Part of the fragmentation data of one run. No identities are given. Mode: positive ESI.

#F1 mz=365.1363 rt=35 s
116.072 | 10.9
120.082 | 5.0
144.060 | 5.7
148.030 | 5.7
172.098 | 6.3
185.006 | 5.0
202.062 | 5.0
222.027 | 6.3
223.007 | 5.5
224.036 | 5.3
227.051 | 6.3
239.143 | 6.6
244.945 | 11.6
247.133 | 5.5
249.106 | 6.6
250.108 | 5.7
260.093 | 4.8
262.082 | 6.1
264.109 | 8.5
271.070 | 6.3
279.909 | 7.4
279.990 | 6.3
313.115 | 5.7
315.182 | 7.4
333.078 | 7.0
342.027 | 5.0
363.207 | 5.0
365.136 | 100.0

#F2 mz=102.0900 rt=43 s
79.018 | 11.2
84.076 | 6.0
85.063 | 4.4
88.022 | 16.4
97.007 | 4.6
97.026 | 11.0
102.090 | 100.0

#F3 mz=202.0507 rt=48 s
86.098 | 4.6
99.083 | 5.9
105.036 | 4.6
119.974 | 19.3
121.064 | 5.9
122.094 | 100.0
132.096 | 6.7
138.053 | 5.9
140.103 | 27.2
147.113 | 4.6
147.956 | 7.2
157.141 | 5.7
158.996 | 5.7
159.956 | 4.4
183.044 | 5.9
184.142 | 10.3
185.078 | 5.1
202.048 | 32.4

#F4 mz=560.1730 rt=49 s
83.084 | 6.0
119.973 | 4.6
122.094 | 19.0
123.097 | 3.2
139.008 | 2.4
140.106 | 4.9
188.985 | 3.5
193.789 | 3.0
199.092 | 5.0
202.051 | 100.0
203.052 | 7.5
204.048 | 5.2
220.061 | 42.6
221.067 | 9.8
243.075 | 2.9
314.044 | 2.5
328.072 | 2.5
333.011 | 2.8
333.928 | 2.5
346.072 | 5.9
347.073 | 2.7
351.021 | 4.0
381.115 | 32.4
382.113 | 2.7
383.114 | 4.1
400.098 | 2.7
433.102 | 3.3
530.119 | 2.9

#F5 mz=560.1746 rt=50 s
83.085 | 6.3
119.972 | 10.0
121.854 | 3.5
122.094 | 36.7
132.135 | 4.0
197.099 | 7.3
198.100 | 3.0
199.092 | 4.2
202.051 | 100.0
203.045 | 4.4
220.062 | 44.0
221.065 | 7.8
236.016 | 2.8
268.946 | 3.5
301.159 | 7.7
306.029 | 3.4
333.006 | 2.9
346.065 | 4.5
350.040 | 3.7
351.027 | 3.4
379.123 | 3.1
381.112 | 24.1
382.125 | 3.6
383.106 | 4.4
387.098 | 3.4
402.068 | 3.0
512.075 | 8.2
513.067 | 3.2

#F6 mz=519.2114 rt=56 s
115.058 | 9.6
115.076 | 7.4
132.085 | 7.1
144.082 | 14.8
146.061 | 17.4
147.064 | 12.5
159.090 | 11.9
163.053 | 10.9
187.967 | 10.6
188.040 | 10.9
188.068 | 100.0
189.073 | 15.8
190.083 | 7.1
195.009 | 8.4
205.097 | 96.1
206.101 | 13.8
207.108 | 8.7
269.013 | 7.7
279.993 | 8.4
337.115 | 19.6
339.247 | 9.0
344.915 | 9.0
378.064 | 9.0
378.112 | 7.7
412.983 | 9.0
418.104 | 15.8
425.980 | 8.4
437.084 | 8.7

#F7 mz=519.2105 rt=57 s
139.057 | 6.0
142.935 | 7.0
146.064 | 9.5
147.065 | 8.9
155.058 | 8.9
159.091 | 24.4
166.057 | 8.9
170.057 | 7.6
188.047 | 15.8
188.072 | 71.2
189.074 | 18.7
190.035 | 9.8
203.129 | 9.5
205.097 | 100.0
216.043 | 7.9
253.990 | 9.2
294.036 | 11.7
337.112 | 8.5
339.102 | 7.0
339.214 | 7.6
349.714 | 7.3
355.188 | 7.0
383.010 | 11.4
419.076 | 6.3
434.075 | 11.1
475.128 | 12.7
484.350 | 10.4
515.973 | 6.3

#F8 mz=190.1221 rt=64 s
95.085 | 5.0
98.982 | 10.6
130.083 | 6.9
136.073 | 7.2
137.990 | 5.9
151.994 | 7.5
178.998 | 8.7
190.119 | 100.0

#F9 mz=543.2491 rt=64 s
116.985 | 2.7
139.975 | 3.7
197.012 | 5.4
229.131 | 13.0
229.157 | 7.3
230.130 | 3.1
245.938 | 2.7
275.042 | 3.1
281.026 | 2.8
308.032 | 3.0
309.849 | 2.7
335.177 | 3.0
337.104 | 100.0
338.106 | 24.6
339.100 | 3.1
346.890 | 3.0
353.055 | 3.0
372.092 | 3.0
373.161 | 5.1
374.947 | 4.2
392.104 | 3.1
403.216 | 4.3
422.895 | 3.8
424.090 | 3.4
433.528 | 3.1
440.120 | 3.2
458.479 | 5.1
480.969 | 2.8

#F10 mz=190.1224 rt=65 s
81.069 | 3.5
88.950 | 4.2
105.965 | 3.5
114.963 | 4.6
119.070 | 4.6
120.082 | 4.2
121.090 | 4.6
121.966 | 4.6
147.064 | 10.4
148.077 | 13.3
152.052 | 6.6
167.946 | 4.8
169.034 | 6.4
172.084 | 4.6
174.023 | 7.1
179.021 | 4.6
190.122 | 100.0

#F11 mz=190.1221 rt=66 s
90.948 | 2.8
91.054 | 10.3
112.088 | 2.8
124.989 | 2.2
125.099 | 2.6
129.062 | 4.6
132.962 | 4.2
146.068 | 4.3
149.072 | 2.8
149.956 | 4.2
166.987 | 2.7
167.976 | 3.0
190.122 | 100.0

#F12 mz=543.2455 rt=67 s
105.039 | 2.8
144.065 | 3.8
177.014 | 4.9
178.987 | 4.1
187.050 | 2.8
190.962 | 3.3
195.945 | 4.0
196.035 | 3.2
211.066 | 4.0
229.135 | 24.3
231.017 | 3.3
231.176 | 3.3
239.043 | 2.8
282.282 | 3.2
299.088 | 3.2
307.098 | 2.8
328.266 | 4.0
336.947 | 3.5
337.102 | 100.0
338.051 | 3.3
338.107 | 17.1
345.718 | 3.3
368.949 | 4.3
384.843 | 3.4
400.883 | 4.5
409.145 | 2.9
424.830 | 2.9
529.614 | 4.1

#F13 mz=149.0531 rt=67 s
98.016 | 9.2
101.021 | 8.0
104.009 | 10.0
105.032 | 100.0
122.019 | 10.0
132.002 | 7.2
138.028 | 14.0
144.955 | 10.0

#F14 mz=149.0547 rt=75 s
84.961 | 5.3
87.042 | 9.4
95.057 | 9.4
102.969 | 5.6
105.034 | 100.0
125.001 | 5.3
130.052 | 5.3
131.073 | 5.6
131.092 | 8.8
132.018 | 7.4
132.101 | 12.1
134.038 | 14.5
137.005 | 8.0
138.027 | 8.8

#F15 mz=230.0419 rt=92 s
112.075 | 7.3
127.026 | 8.2
151.022 | 5.6
168.137 | 6.7
178.028 | 7.9
213.044 | 14.6
213.120 | 7.3
214.122 | 6.4
214.142 | 8.2
230.044 | 100.0

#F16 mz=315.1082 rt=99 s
105.032 | 11.5
149.059 | 100.0
150.062 | 11.6

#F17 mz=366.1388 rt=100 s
82.023 | 24.1
131.119 | 20.5
189.127 | 28.6
203.092 | 17.9
223.136 | 21.4
243.046 | 16.1
244.103 | 22.3
244.171 | 18.8
244.964 | 23.2
247.039 | 18.8
247.261 | 17.0
256.066 | 33.0
266.049 | 23.2
268.089 | 18.8
271.982 | 16.1
278.904 | 21.4
292.909 | 20.5
309.001 | 18.8
332.153 | 28.6
339.230 | 17.0
344.199 | 22.3
350.147 | 27.7
366.137 | 100.0

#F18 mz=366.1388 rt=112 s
84.079 | 16.9
93.072 | 11.1
124.993 | 10.6
161.073 | 13.2
206.118 | 11.6
211.118 | 12.7
221.991 | 12.2
223.090 | 10.6
233.167 | 10.0
235.098 | 10.0
243.101 | 12.7
247.136 | 21.2
260.743 | 17.4
266.088 | 12.7
273.109 | 16.9
274.109 | 12.2
285.042 | 12.7
289.021 | 14.3
293.195 | 18.5
299.120 | 12.7
306.102 | 12.2
326.000 | 13.2
327.111 | 10.6
336.071 | 14.8
346.137 | 12.2
347.174 | 16.9
363.734 | 20.1
366.136 | 100.0

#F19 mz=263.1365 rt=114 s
77.035 | 4.2
87.098 | 5.3
88.951 | 4.2
91.050 | 5.1
103.057 | 6.9
116.070 | 100.0
117.075 | 12.4
120.080 | 55.2
121.085 | 8.6
122.088 | 4.6
123.082 | 4.4
131.066 | 4.9
132.047 | 5.5
132.101 | 11.2
136.072 | 17.0
147.043 | 4.8
147.110 | 8.2
158.063 | 6.6
163.042 | 4.0
175.087 | 11.5
184.069 | 4.6
189.011 | 7.1
198.115 | 4.2
208.040 | 6.9
231.015 | 5.1
234.996 | 4.8
246.911 | 7.3
261.143 | 7.3

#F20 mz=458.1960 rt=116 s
84.078 | 7.0
85.029 | 8.1
105.037 | 4.7
107.049 | 48.8
108.055 | 6.6
143.067 | 15.9
147.114 | 17.4
149.056 | 6.3
161.057 | 8.6
181.001 | 5.4
189.033 | 5.7
189.068 | 30.1
198.126 | 5.0
202.233 | 6.4
206.096 | 62.4
208.094 | 11.0
253.102 | 13.1
312.138 | 8.0
313.101 | 4.7
313.145 | 6.9
334.136 | 6.6
337.110 | 5.2
342.190 | 5.2
346.007 | 6.7
352.151 | 14.8
373.181 | 6.4
388.206 | 5.0
458.193 | 100.0

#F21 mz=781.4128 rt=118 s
126.080 | 11.7
171.109 | 14.3
186.080 | 10.1
187.106 | 39.6
188.108 | 15.9
197.141 | 14.9
199.104 | 30.5
201.130 | 9.1
209.092 | 15.6
229.127 | 9.7
230.117 | 9.4
258.149 | 9.4
355.163 | 8.8
355.204 | 18.8
402.209 | 20.8
412.032 | 11.0
415.165 | 9.1
455.797 | 9.7
546.184 | 13.3
553.297 | 20.8
595.321 | 10.7
604.177 | 11.7
639.818 | 18.2
651.110 | 10.7
700.088 | 10.4
714.234 | 9.4
779.386 | 11.4
781.407 | 100.0

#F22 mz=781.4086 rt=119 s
136.077 | 7.7
141.102 | 8.0
145.064 | 9.6
171.116 | 8.8
173.092 | 8.5
181.096 | 13.0
187.108 | 63.0
188.109 | 7.7
189.104 | 7.4
224.134 | 13.8
239.101 | 9.0
252.132 | 13.3
278.146 | 8.5
355.193 | 28.2
356.209 | 12.5
367.195 | 25.0
368.200 | 13.6
375.974 | 8.0
379.115 | 8.0
497.004 | 8.2
507.464 | 9.3
553.287 | 12.0
595.305 | 10.9
596.326 | 11.2
738.946 | 8.0
756.977 | 8.0
778.890 | 8.5
781.411 | 100.0

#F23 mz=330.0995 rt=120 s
85.029 | 11.0
105.036 | 5.6
107.049 | 6.4
110.096 | 4.4
126.012 | 8.3
129.053 | 10.9
132.043 | 4.3
133.051 | 8.0
139.020 | 10.2
147.063 | 14.9
148.027 | 4.0
149.060 | 100.0
164.132 | 4.9
166.031 | 59.8
166.999 | 4.3
173.127 | 6.0
175.105 | 4.4
184.046 | 12.8
187.145 | 7.7
200.096 | 6.3
201.051 | 5.7
201.130 | 5.0
207.006 | 4.4
236.186 | 4.3
272.250 | 5.0
294.180 | 4.4
317.070 | 6.9
330.099 | 38.0

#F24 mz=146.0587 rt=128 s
84.961 | 7.8
99.047 | 14.8
117.059 | 7.5
118.066 | 9.7
128.046 | 8.0
129.139 | 6.3
140.031 | 6.6
146.059 | 100.0

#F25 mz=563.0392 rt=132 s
116.028 | 2.3
156.011 | 4.0
271.032 | 5.1
292.958 | 2.6
293.013 | 100.0
294.012 | 10.6
295.008 | 7.7
311.027 | 10.1
344.994 | 2.6
363.013 | 2.2
425.201 | 2.4

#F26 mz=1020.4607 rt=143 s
155.082 | 6.1
167.079 | 6.1
213.124 | 49.3
214.124 | 6.9
244.127 | 6.9
270.149 | 16.7
273.135 | 22.3
277.117 | 7.4
301.129 | 21.4
302.139 | 10.2
352.124 | 6.2
371.186 | 13.4
395.172 | 8.2
424.147 | 5.9
441.186 | 7.4
486.228 | 6.7
504.202 | 19.6
535.226 | 7.5
539.224 | 6.5
540.211 | 6.7
567.255 | 5.9
654.288 | 7.7
671.314 | 26.8
672.317 | 10.5
874.389 | 28.5
875.375 | 9.0
876.391 | 7.4
1020.457 | 100.0

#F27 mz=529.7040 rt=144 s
75.044 | 8.6
130.065 | 11.4
137.066 | 5.8
138.059 | 12.7
147.047 | 6.0
213.129 | 7.3
225.054 | 6.0
265.060 | 6.1
267.029 | 5.4
271.069 | 5.4
279.037 | 6.1
289.046 | 5.4
290.119 | 5.4
299.977 | 6.0
389.178 | 7.1
396.661 | 10.1
397.157 | 13.2
408.147 | 11.0
409.780 | 6.0
411.194 | 6.0
433.028 | 6.1
442.521 | 6.0
449.680 | 6.7
456.673 | 60.9
457.178 | 24.0
457.680 | 7.8
477.146 | 6.9
529.705 | 100.0

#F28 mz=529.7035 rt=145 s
75.046 | 12.7
138.056 | 9.0
180.053 | 6.7
205.060 | 13.6
217.047 | 6.5
295.093 | 6.5
314.199 | 6.7
315.070 | 6.5
316.122 | 6.3
324.669 | 6.5
330.120 | 8.6
355.135 | 9.2
375.164 | 7.1
388.143 | 7.9
396.664 | 17.7
397.159 | 13.1
399.129 | 7.3
408.126 | 6.7
408.153 | 10.4
434.671 | 8.3
441.669 | 7.7
456.675 | 100.0
457.125 | 12.7
457.176 | 35.7
457.683 | 13.6
458.676 | 13.1
520.706 | 8.3
529.702 | 69.7

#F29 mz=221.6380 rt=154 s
79.055 | 4.9
99.080 | 5.1
105.068 | 10.7
107.049 | 87.9
108.048 | 8.2
121.059 | 6.1
125.099 | 8.4
144.092 | 8.6
148.113 | 6.8
149.058 | 11.2
150.062 | 10.3
156.086 | 5.8
163.876 | 7.2
166.014 | 5.4
175.097 | 5.6
176.072 | 6.3
188.973 | 6.5
194.823 | 5.6
197.002 | 8.2
198.060 | 6.3
199.074 | 8.4
201.005 | 7.5
204.077 | 9.6
205.077 | 4.9
206.118 | 100.0
215.019 | 5.4
217.079 | 5.4
220.100 | 13.0

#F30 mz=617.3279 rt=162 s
130.062 | 13.9
215.139 | 25.0
243.941 | 23.0
244.930 | 15.2
245.937 | 63.5
246.920 | 32.4
247.930 | 43.4
265.951 | 18.6
267.940 | 17.4
287.953 | 24.8
288.163 | 13.6
289.943 | 49.9
299.136 | 15.4
309.953 | 19.7
316.166 | 20.4
329.955 | 17.7
331.948 | 32.7
353.954 | 22.6
385.188 | 19.2
393.969 | 36.7
411.985 | 16.8
413.978 | 25.5
455.985 | 26.6
475.999 | 27.7
477.983 | 25.7
540.007 | 100.0
558.017 | 31.8
617.332 | 96.2

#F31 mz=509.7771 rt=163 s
130.086 | 9.7
136.080 | 10.7
164.080 | 9.4
173.129 | 9.4
187.107 | 100.0
215.137 | 20.1
243.021 | 11.6
283.013 | 9.1
293.171 | 10.1
298.957 | 9.4
308.159 | 11.3
335.848 | 10.4
340.972 | 10.1
365.102 | 12.0
388.660 | 10.4
403.258 | 14.1
407.727 | 9.1
409.311 | 9.4
439.889 | 9.1
449.279 | 9.7
454.192 | 12.6
462.139 | 12.3
467.984 | 14.1
469.201 | 11.6
475.182 | 11.3
501.691 | 11.3
507.078 | 11.3
507.261 | 18.2

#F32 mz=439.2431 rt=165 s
97.065 | 3.3
119.049 | 13.9
146.165 | 5.1
147.044 | 100.0
148.048 | 4.0
155.117 | 2.9
203.124 | 7.6
204.055 | 3.3
204.101 | 36.0
205.108 | 6.2
206.106 | 3.7
221.124 | 7.2
222.131 | 3.1
274.190 | 8.6
275.180 | 16.9
276.181 | 3.4
292.201 | 65.7
293.200 | 5.7
294.223 | 2.8
323.089 | 2.9
355.115 | 2.9
369.166 | 2.9
372.692 | 3.1
389.651 | 2.9
395.776 | 2.9
406.679 | 3.5
413.939 | 3.6
439.239 | 50.4

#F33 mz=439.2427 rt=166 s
118.041 | 2.6
119.051 | 7.1
120.052 | 2.6
141.108 | 3.1
147.044 | 100.0
148.046 | 11.5
156.122 | 4.4
172.146 | 3.6
203.120 | 9.4
204.067 | 2.9
204.101 | 80.5
205.105 | 10.9
220.968 | 2.8
221.129 | 4.1
252.128 | 3.1
256.071 | 2.7
274.196 | 10.7
275.179 | 24.6
276.172 | 4.9
292.146 | 3.1
292.203 | 77.3
293.204 | 13.7
301.165 | 2.9
367.173 | 4.6
399.067 | 3.1
422.207 | 2.9
430.273 | 3.2
439.242 | 51.8

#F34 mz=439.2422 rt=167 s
91.057 | 8.7
113.069 | 7.4
119.049 | 8.1
131.119 | 6.1
136.108 | 5.9
145.028 | 6.5
146.164 | 12.2
147.020 | 7.6
147.043 | 100.0
148.045 | 8.7
158.122 | 9.8
168.083 | 8.3
172.146 | 6.3
176.107 | 11.8
194.075 | 6.3
198.074 | 7.8
204.103 | 55.5
221.128 | 14.6
222.126 | 6.5
275.175 | 23.1
276.178 | 6.5
292.204 | 57.7
293.205 | 23.1
314.221 | 6.3
324.166 | 6.1
379.872 | 5.9
385.030 | 7.8
439.239 | 60.3

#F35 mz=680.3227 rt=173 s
75.043 | 13.5
126.054 | 11.6
138.053 | 7.6
169.076 | 6.5
204.092 | 6.2
229.154 | 100.0
230.150 | 7.9
244.098 | 9.5
324.159 | 18.5
337.107 | 54.2
338.100 | 8.3
342.209 | 6.2
364.992 | 6.3
365.138 | 78.6
366.146 | 9.7
367.135 | 9.0
402.174 | 7.2
415.187 | 6.3
422.230 | 6.3
497.266 | 10.0
505.755 | 7.2
521.240 | 8.8
552.300 | 12.8
559.888 | 6.7
607.290 | 33.2
607.795 | 31.5
608.294 | 23.5
608.519 | 6.5

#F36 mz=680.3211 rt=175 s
75.043 | 20.0
126.054 | 27.5
204.084 | 18.6
211.092 | 5.3
229.155 | 100.0
230.157 | 10.9
302.142 | 6.2
324.155 | 8.1
337.103 | 48.7
338.101 | 9.4
365.086 | 4.9
365.133 | 78.1
366.144 | 9.2
377.100 | 4.9
381.178 | 7.5
403.998 | 5.1
447.204 | 5.2
455.249 | 7.4
527.733 | 5.2
598.302 | 6.2
607.292 | 55.8
607.795 | 54.4
608.293 | 11.8
609.227 | 6.2
609.337 | 5.3
662.302 | 5.7
677.192 | 5.1
678.320 | 6.2

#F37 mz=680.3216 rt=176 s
76.046 | 9.9
130.062 | 7.5
204.095 | 8.5
229.155 | 100.0
230.158 | 18.0
256.105 | 7.1
301.129 | 13.0
332.135 | 9.9
337.105 | 46.8
338.114 | 21.1
365.136 | 76.3
366.155 | 9.1
367.148 | 8.5
398.157 | 9.7
438.202 | 7.7
542.241 | 7.1
552.301 | 17.6
553.801 | 7.1
607.295 | 46.0
607.797 | 50.4
608.298 | 22.7
609.295 | 13.0
620.818 | 7.1
622.036 | 11.7
662.276 | 9.5
677.368 | 7.5
678.221 | 7.1
678.309 | 9.1

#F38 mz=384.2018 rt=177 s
107.038 | 5.0
110.070 | 6.7
120.086 | 5.7
126.128 | 8.0
136.007 | 8.4
145.081 | 5.9
147.046 | 9.0
170.078 | 6.5
178.012 | 7.1
184.086 | 5.9
187.098 | 6.1
198.102 | 7.3
201.114 | 5.2
215.124 | 9.9
232.973 | 5.2
237.168 | 9.4
238.149 | 6.5
259.115 | 8.6
260.125 | 100.0
261.126 | 17.4
300.008 | 5.7
311.347 | 7.3
341.080 | 5.2
344.131 | 5.9
366.070 | 5.9
382.188 | 20.5
382.342 | 7.3
384.207 | 51.8

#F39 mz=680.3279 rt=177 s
138.057 | 7.9
149.136 | 6.0
183.155 | 6.0
188.069 | 6.6
195.117 | 6.0
229.158 | 47.1
230.163 | 8.9
256.104 | 6.0
288.131 | 6.4
336.076 | 6.4
337.100 | 27.5
338.112 | 10.2
365.133 | 100.0
366.136 | 13.4
371.158 | 6.0
433.119 | 8.5
438.188 | 6.4
489.867 | 7.0
499.527 | 6.6
536.996 | 6.4
552.300 | 7.7
598.295 | 7.2
603.784 | 6.6
607.284 | 9.6
607.799 | 19.6
609.300 | 6.6
677.287 | 7.0
677.339 | 6.6

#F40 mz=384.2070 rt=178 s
91.052 | 7.7
105.070 | 6.1
149.063 | 6.3
157.104 | 6.8
171.094 | 6.6
172.088 | 8.6
174.098 | 5.9
175.150 | 8.2
201.118 | 7.9
219.120 | 7.3
220.122 | 14.1
234.107 | 9.5
242.115 | 8.4
259.117 | 25.4
260.126 | 100.0
261.124 | 11.6
263.009 | 6.1
267.241 | 7.7
276.133 | 6.8
282.998 | 7.0
285.120 | 6.3
309.009 | 6.6
312.980 | 5.9
324.086 | 8.2
327.186 | 6.1
344.286 | 5.9
355.114 | 7.3
382.179 | 16.1

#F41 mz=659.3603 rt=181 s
129.099 | 9.4
157.062 | 28.9
159.075 | 18.1
175.074 | 14.4
181.096 | 10.1
185.092 | 19.3
226.158 | 20.5
228.105 | 10.4
229.153 | 36.5
230.155 | 15.3
254.139 | 9.9
265.147 | 8.2
268.127 | 18.3
305.164 | 8.5
315.126 | 9.4
331.063 | 10.1
333.136 | 16.7
334.128 | 8.2
368.192 | 8.2
376.233 | 9.6
400.212 | 9.2
472.292 | 9.2
481.765 | 8.7
494.221 | 10.8
520.541 | 8.7
594.313 | 10.6
657.260 | 10.8
659.363 | 100.0

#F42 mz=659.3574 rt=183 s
157.058 | 6.0
157.097 | 5.3
158.063 | 5.6
162.055 | 4.5
171.115 | 4.6
175.068 | 4.9
181.102 | 5.9
192.094 | 3.8
226.152 | 8.8
228.101 | 14.4
229.154 | 33.3
230.156 | 5.7
246.103 | 6.0
297.120 | 3.5
302.131 | 3.5
313.187 | 5.0
330.695 | 4.3
333.142 | 15.4
334.142 | 6.9
337.100 | 7.6
376.221 | 3.8
379.208 | 3.6
450.144 | 4.2
475.560 | 3.8
493.287 | 6.2
511.300 | 4.0
610.357 | 5.4
659.358 | 100.0

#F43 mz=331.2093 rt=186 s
86.096 | 2.7
105.035 | 3.6
144.954 | 3.2
149.060 | 100.0
150.084 | 3.1
162.097 | 3.7
167.070 | 2.6
191.922 | 3.0
197.934 | 2.1
211.124 | 3.3
217.117 | 4.1
237.091 | 2.9
247.086 | 4.2
253.195 | 2.2
261.052 | 2.1
261.132 | 2.2
283.097 | 2.1
286.104 | 2.7
289.070 | 2.7
291.028 | 2.7
295.241 | 2.2
297.132 | 2.4
301.116 | 2.2
304.989 | 2.2
315.121 | 2.2
329.161 | 3.6
329.196 | 3.7
331.209 | 59.5

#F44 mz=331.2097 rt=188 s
149.059 | 97.7
150.063 | 7.3
165.054 | 2.7
192.092 | 2.2
194.010 | 3.6
219.077 | 2.2
221.068 | 2.0
290.968 | 2.1
303.017 | 2.6
329.194 | 14.6
331.210 | 100.0

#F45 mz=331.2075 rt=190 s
81.070 | 2.0
86.099 | 2.0
105.034 | 4.8
129.052 | 2.5
149.059 | 100.0
184.073 | 2.2
209.100 | 2.5
211.089 | 2.2
229.140 | 2.7
259.062 | 2.2
286.894 | 2.0
289.960 | 2.2
316.127 | 2.2
329.190 | 8.9
331.210 | 77.1

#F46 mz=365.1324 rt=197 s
84.077 | 4.3
104.898 | 4.7
105.033 | 9.6
123.082 | 8.7
136.060 | 4.0
137.066 | 4.5
148.074 | 3.4
159.126 | 4.2
179.093 | 6.0
189.021 | 5.1
199.091 | 4.7
201.065 | 5.8
231.209 | 4.2
231.973 | 4.7
242.141 | 7.0
248.086 | 4.3
253.106 | 6.0
258.134 | 3.3
260.991 | 4.0
280.955 | 5.4
281.045 | 4.5
297.042 | 5.4
306.183 | 4.2
331.118 | 3.6
337.207 | 4.3
351.192 | 5.8
363.166 | 5.8
365.138 | 100.0

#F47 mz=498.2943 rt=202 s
86.098 | 11.9
151.079 | 12.9
160.129 | 18.5
165.159 | 9.9
183.112 | 20.9
192.042 | 13.9
197.130 | 29.2
203.097 | 11.9
207.002 | 10.9
211.107 | 18.5
225.127 | 19.9
228.127 | 17.6
271.165 | 22.9
288.191 | 11.3
311.154 | 11.9
325.096 | 12.2
333.111 | 10.6
337.105 | 10.9
339.164 | 100.0
340.176 | 27.1
394.044 | 11.9
398.099 | 10.3
440.224 | 13.2
456.912 | 12.6
458.115 | 10.3
487.925 | 10.6
495.251 | 20.9
495.294 | 10.3

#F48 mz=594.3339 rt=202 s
126.056 | 7.5
164.070 | 9.6
172.946 | 7.3
180.099 | 8.0
185.016 | 8.5
188.025 | 7.1
207.087 | 10.6
212.130 | 9.4
221.132 | 8.0
250.076 | 7.1
282.142 | 8.9
286.157 | 8.9
337.099 | 14.8
339.031 | 8.0
343.165 | 67.0
344.108 | 8.7
344.172 | 100.0
345.179 | 20.2
346.188 | 12.9
367.085 | 8.5
466.236 | 11.3
468.253 | 16.7
470.268 | 31.1
471.222 | 7.5
471.268 | 8.0
591.278 | 19.8
591.318 | 34.8
592.322 | 16.0

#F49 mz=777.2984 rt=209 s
211.069 | 8.9
213.052 | 11.1
247.110 | 8.1
257.152 | 7.5
378.989 | 8.4
395.067 | 8.9
407.154 | 7.0
419.054 | 8.6
432.167 | 7.5
449.176 | 7.8
449.916 | 8.6
463.186 | 100.0
464.133 | 7.5
464.188 | 52.1
481.161 | 10.3
485.043 | 7.8
527.198 | 8.1
603.660 | 8.4
659.910 | 7.5
695.891 | 8.1
704.951 | 7.5
734.305 | 7.2
734.529 | 8.1
737.122 | 7.8
757.333 | 7.2
759.767 | 8.4
774.421 | 13.6
774.473 | 8.4

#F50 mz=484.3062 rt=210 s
109.069 | 16.1
120.086 | 10.1
130.085 | 10.1
137.061 | 9.5
163.118 | 8.2
197.097 | 8.5
203.025 | 9.1
213.954 | 8.2
215.067 | 10.7
231.144 | 10.7
244.079 | 12.9
255.114 | 8.2
258.113 | 9.8
258.150 | 8.2
263.019 | 8.2
285.005 | 8.2
288.107 | 8.5
303.127 | 10.7
329.080 | 8.5
337.103 | 12.6
337.897 | 8.5
397.188 | 11.0
422.103 | 9.1
463.196 | 9.8
469.235 | 8.8
470.167 | 8.5
476.762 | 9.8
484.311 | 100.0

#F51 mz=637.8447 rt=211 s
102.056 | 7.8
120.081 | 16.4
186.082 | 8.4
198.124 | 12.0
205.095 | 6.7
211.139 | 6.7
229.154 | 100.0
230.126 | 9.7
230.159 | 10.1
285.154 | 8.6
287.219 | 9.0
307.164 | 7.8
323.185 | 8.4
337.109 | 13.0
358.200 | 7.4
408.004 | 8.4
445.239 | 12.2
499.454 | 6.9
510.060 | 7.6
540.323 | 7.8
545.299 | 11.3
573.054 | 7.4
578.769 | 7.1
583.300 | 10.5
635.273 | 9.0
636.265 | 9.0
636.304 | 10.5
637.842 | 7.1

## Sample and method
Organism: Homo sapiens
MS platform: impact
Study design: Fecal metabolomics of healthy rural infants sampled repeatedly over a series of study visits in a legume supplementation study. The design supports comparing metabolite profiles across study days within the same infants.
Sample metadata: extract: ethanol-water (9:1); time: day 0; method: C18 reverse phase, ESI positive, Maxis Impact HD; material: feces; clinical group: healthy
Project: Malawi Legume Study
